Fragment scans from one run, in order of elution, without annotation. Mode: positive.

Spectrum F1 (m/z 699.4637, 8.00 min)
DOMINANT [70-100%]:
699.4667
TRACE [0-10%]:
644.0026	232.9082	226.9519	158.9624

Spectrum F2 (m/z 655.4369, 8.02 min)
DOMINANT [70-100%]:
655.4397
TRACE [0-10%]:
653.4121	336.9258	226.9535	200.9536	190.9250	90.9770

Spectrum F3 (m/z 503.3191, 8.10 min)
DOMINANT [70-100%]:
503.3186
TRACE [0-10%]:
501.3787	283.2633	128.9562

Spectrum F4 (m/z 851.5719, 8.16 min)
DOMINANT [70-100%]:
851.5695
TRACE [0-10%]:
582.8804	378.9125	310.9250	226.9516	216.9211	200.9536	140.0651

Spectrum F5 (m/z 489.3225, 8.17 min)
DOMINANT [70-100%]:
489.3206
MINOR [10-30%]:
90.9771
TRACE [0-10%]:
487.3657	487.3240	265.0821	216.9211	158.9642

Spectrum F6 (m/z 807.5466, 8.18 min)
DOMINANT [70-100%]:
807.5441
TRACE [0-10%]:
404.9096	336.9245	264.9253	226.9505	216.9240	200.9516

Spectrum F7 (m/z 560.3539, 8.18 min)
DOMINANT [70-100%]:
560.3519
TRACE [0-10%]:
226.9541	218.9232	158.9672	128.9553	90.9765

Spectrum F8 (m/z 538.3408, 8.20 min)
DOMINANT [70-100%]:
538.3409
MAJOR [30-70%]:
200.9525
TRACE [0-10%]:
226.9508	216.9239	158.9649	64.9781

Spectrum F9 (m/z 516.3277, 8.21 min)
DOMINANT [70-100%]:
516.3273

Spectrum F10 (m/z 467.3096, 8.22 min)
DOMINANT [70-100%]:
467.3073
TRACE [0-10%]:
216.9221

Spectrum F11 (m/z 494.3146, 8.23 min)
DOMINANT [70-100%]:
494.3125
TRACE [0-10%]:
158.9665	90.9784

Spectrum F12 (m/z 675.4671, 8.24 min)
DOMINANT [70-100%]:
675.4659
TRACE [0-10%]:
336.9270	226.9497	216.9240	200.9525	158.9641	128.9518

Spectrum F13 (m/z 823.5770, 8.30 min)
DOMINANT [70-100%]:
823.5723
TRACE [0-10%]:
352.8997	301.2143	226.9494	216.9235

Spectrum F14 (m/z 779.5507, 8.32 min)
DOMINANT [70-100%]:
779.5491
TRACE [0-10%]:
368.8819	301.2112	232.9159	226.9490	216.9239	174.9538	140.0684

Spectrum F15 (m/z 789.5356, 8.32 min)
DOMINANT [70-100%]:
789.5326
TRACE [0-10%]:
582.8765	446.8975	378.9136	310.9268	264.9261	226.9549	158.9632	128.9552	90.9777

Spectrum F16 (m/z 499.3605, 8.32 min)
DOMINANT [70-100%]:
499.3612
MINOR [10-30%]:
158.9645
TRACE [0-10%]:
497.2777	226.9513	90.9769

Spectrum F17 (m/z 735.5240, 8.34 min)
DOMINANT [70-100%]:
735.5240
TRACE [0-10%]:
200.9539

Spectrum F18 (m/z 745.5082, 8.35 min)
DOMINANT [70-100%]:
745.5070
MINOR [10-30%]:
200.9512
TRACE [0-10%]:
472.9001	404.9159	362.9270	336.9240	226.9493	218.9233	216.9228	158.9638	128.9529	90.9764

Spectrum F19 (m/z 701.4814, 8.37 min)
DOMINANT [70-100%]:
701.4808
MINOR [10-30%]:
226.9512
TRACE [0-10%]:
644.0117	368.8918	158.9637

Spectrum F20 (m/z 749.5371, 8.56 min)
DOMINANT [70-100%]:
749.5390
MINOR [10-30%]:
226.9526	216.9240	200.9532	158.9613
TRACE [0-10%]:
352.8933	342.8685	90.9777

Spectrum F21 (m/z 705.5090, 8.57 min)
DOMINANT [70-100%]:
705.5132
MINOR [10-30%]:
226.9512
TRACE [0-10%]:
362.9181	362.8508	310.9370	232.9094	216.9271	200.9530	174.9532	158.9644	90.9766

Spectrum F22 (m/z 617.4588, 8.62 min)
DOMINANT [70-100%]:
617.4607
MAJOR [30-70%]:
540.0055
MINOR [10-30%]:
558.0192	477.9896	393.9696
TRACE [0-10%]:
602.0182	583.8741	475.9926	457.9843	455.9849	416.9545	415.9698	413.9752	395.9689	373.9703	353.9583	351.9546	333.9478	331.9522	292.9273	289.9426	274.9291	269.9399	267.9376	248.9186	226.9547	158.9648	125.9916

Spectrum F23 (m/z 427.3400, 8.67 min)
DOMINANT [70-100%]:
427.3389
MINOR [10-30%]:
158.9644	90.9775
TRACE [0-10%]:
311.2915	226.9539	184.8896

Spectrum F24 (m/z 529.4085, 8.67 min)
DOMINANT [70-100%]:
529.4070
MINOR [10-30%]:
200.9520
TRACE [0-10%]:
527.3952	311.2953	190.9219	184.8902

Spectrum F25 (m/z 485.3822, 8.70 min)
DOMINANT [70-100%]:
485.3810
MINOR [10-30%]:
228.2341
TRACE [0-10%]:
311.2978	283.2603	216.9249	200.1989	158.9631

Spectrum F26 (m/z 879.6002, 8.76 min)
DOMINANT [70-100%]:
879.5978
MINOR [10-30%]:
226.9506
TRACE [0-10%]:
540.8879	472.8974	404.9147	336.9270	264.9304	200.9526	158.9646

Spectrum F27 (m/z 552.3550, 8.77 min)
DOMINANT [70-100%]:
550.6326
MINOR [10-30%]:
184.8907

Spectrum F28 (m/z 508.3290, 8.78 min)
DOMINANT [70-100%]:
508.3315
MINOR [10-30%]:
505.3336	256.2677	184.8878	158.9674

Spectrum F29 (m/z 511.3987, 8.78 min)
DOMINANT [70-100%]:
511.3972
TRACE [0-10%]:
508.8320	508.3268	283.2608	256.2657	184.8876	128.9530

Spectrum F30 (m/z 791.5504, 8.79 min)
DOMINANT [70-100%]:
791.5495
TRACE [0-10%]:
789.5322	226.9504	216.9281	200.9491	158.9653	90.9787

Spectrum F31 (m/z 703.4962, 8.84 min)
DOMINANT [70-100%]:
703.4965
MINOR [10-30%]:
226.9514
TRACE [0-10%]:
700.4649	368.8883	362.9258	226.8795	200.9541	158.9668	90.9771

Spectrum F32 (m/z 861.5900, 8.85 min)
DOMINANT [70-100%]:
861.5870
MAJOR [30-70%]:
226.9510
MINOR [10-30%]:
216.9185	200.9514
TRACE [0-10%]:
394.8937	388.8474	158.9645	132.9903	90.9781

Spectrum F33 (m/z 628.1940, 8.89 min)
DOMINANT [70-100%]:
355.0670
MAJOR [30-70%]:
299.0616	285.0095	281.0534	226.9500	223.0634
MINOR [10-30%]:
625.9034	371.0964	357.0672	356.0683	341.0238	268.0013	266.9998	226.8791	225.0440	207.0285	184.8899	158.9652	90.9776

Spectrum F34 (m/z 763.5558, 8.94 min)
DOMINANT [70-100%]:
763.5543
TRACE [0-10%]:
362.9243	352.8913	226.9524	218.9178	216.9239	200.9486	158.9626	150.9319	90.9750

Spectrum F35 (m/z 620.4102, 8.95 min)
DOMINANT [70-100%]:
540.0084
MINOR [10-30%]:
558.0171	541.0126	477.9890	475.9946	455.9908	415.9738	413.9796	393.9706
TRACE [0-10%]:
620.4097	559.0119	478.9852	457.9848	416.9545	395.9713	391.9735	373.9601	353.9571	351.9576	349.9655	331.9544	291.9402	290.9260	289.9434	287.9493	269.9361	158.9643	125.9900

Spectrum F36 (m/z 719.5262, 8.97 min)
DOMINANT [70-100%]:
719.5272
TRACE [0-10%]:
717.4033	378.9142	378.8215	336.9251	320.8622	310.9276	252.8777	242.9408	226.9511	200.9529	174.9537	158.9628

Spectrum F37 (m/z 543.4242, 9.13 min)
DOMINANT [70-100%]:
543.4239
MINOR [10-30%]:
200.9519
TRACE [0-10%]:
540.5361	320.8669	311.2989	294.8672	252.8757	226.9535	226.8775	216.9230	185.8905	184.8897	158.9627	80.9474	64.9780

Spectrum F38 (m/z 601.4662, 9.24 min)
DOMINANT [70-100%]:
601.4639
MAJOR [30-70%]:
200.9535
MINOR [10-30%]:
226.9496	190.9242
TRACE [0-10%]:
598.8956	598.4048	352.8377	346.7907	326.8976	258.9111	201.9559	158.9630	90.9774

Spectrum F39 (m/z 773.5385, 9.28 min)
DOMINANT [70-100%]:
773.5406	226.9509
MINOR [10-30%]:
362.9297	336.9271	232.9098	200.9532	158.9635
TRACE [0-10%]:
430.9152	368.8905	362.8494	310.9333	310.8309	294.9348	216.9251

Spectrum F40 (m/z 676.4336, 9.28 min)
DOMINANT [70-100%]:
676.4348	200.9525
MINOR [10-30%]:
336.9272
TRACE [0-10%]:
674.7617	226.9556	216.9198

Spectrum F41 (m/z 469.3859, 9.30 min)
DOMINANT [70-100%]:
469.3856
MINOR [10-30%]:
200.9503
TRACE [0-10%]:
184.8903	158.9627	128.9548	90.9774

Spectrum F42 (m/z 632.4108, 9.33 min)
DOMINANT [70-100%]:
632.4106
MINOR [10-30%]:
226.9505
TRACE [0-10%]:
363.8548	362.8535	294.8626	227.2018	226.8759	200.9511	158.9641

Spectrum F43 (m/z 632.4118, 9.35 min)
DOMINANT [70-100%]:
632.4089
MAJOR [30-70%]:
226.9511
MINOR [10-30%]:
362.8563	158.9639
TRACE [0-10%]:
612.0526	368.0446	360.8495	294.8674	232.9127	226.8757	200.9501	184.8890	90.9764

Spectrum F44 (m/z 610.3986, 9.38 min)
DOMINANT [70-100%]:
610.3987	200.9521
MINOR [10-30%]:
336.9260
TRACE [0-10%]:
320.8698	283.2594	268.9377	252.8847	227.2013	226.9530	216.9278	184.8890	158.9618	90.9767	64.9782

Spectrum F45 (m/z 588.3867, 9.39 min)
DOMINANT [70-100%]:
588.3843
TRACE [0-10%]:
252.8739	228.2025	227.2005	226.9527	216.9227	200.9502	190.9231	158.9644

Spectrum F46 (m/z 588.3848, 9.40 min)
DOMINANT [70-100%]:
588.3834
TRACE [0-10%]:
585.5656	558.0180	346.7855	310.3058	252.8790	227.2029	226.9476	218.9184	216.9229	200.9523	190.9270	184.8905	158.9642	90.9762

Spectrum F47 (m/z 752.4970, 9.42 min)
DOMINANT [70-100%]:
752.4965
MAJOR [30-70%]:
226.9508
MINOR [10-30%]:
604.3805	603.8748	603.3702	216.9252	200.9538
TRACE [0-10%]:
709.3827	378.9143	352.8987	352.8103	344.8717	342.8760	218.9215	158.9653	140.0682

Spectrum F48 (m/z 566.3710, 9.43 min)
DOMINANT [70-100%]:
566.3707
TRACE [0-10%]:
564.3782	346.7906	294.8632	226.9516	200.9515	184.8894	158.9644	90.9775

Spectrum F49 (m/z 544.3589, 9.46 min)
DOMINANT [70-100%]:
544.3584
TRACE [0-10%]:
541.5430	362.8503	320.8656	294.8630	257.2697	252.8752	227.2015	226.9497	226.8801	216.9232	200.9523	184.8893	158.9655

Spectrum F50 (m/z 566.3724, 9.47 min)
DOMINANT [70-100%]:
226.9518
MAJOR [30-70%]:
158.9637
MINOR [10-30%]:
566.3716	90.9762
TRACE [0-10%]:
563.3702	362.9280	346.7858	294.8615	244.8429	226.8750	184.8897

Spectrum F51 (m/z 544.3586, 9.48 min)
DOMINANT [70-100%]:
544.3593
MINOR [10-30%]:
294.8675	226.8753	200.9529	184.8881
TRACE [0-10%]:
541.5362	320.8627	285.2943	252.8762	226.9488	216.9237	201.9524	185.8868	158.9668	64.9810

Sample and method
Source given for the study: Marine Sediment
Acquired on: impact
Material: marine reef sediment
Extract: 50% methanol
Method: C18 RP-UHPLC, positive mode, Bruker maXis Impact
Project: SEED Sediment Samples Dec 2018
MassIVE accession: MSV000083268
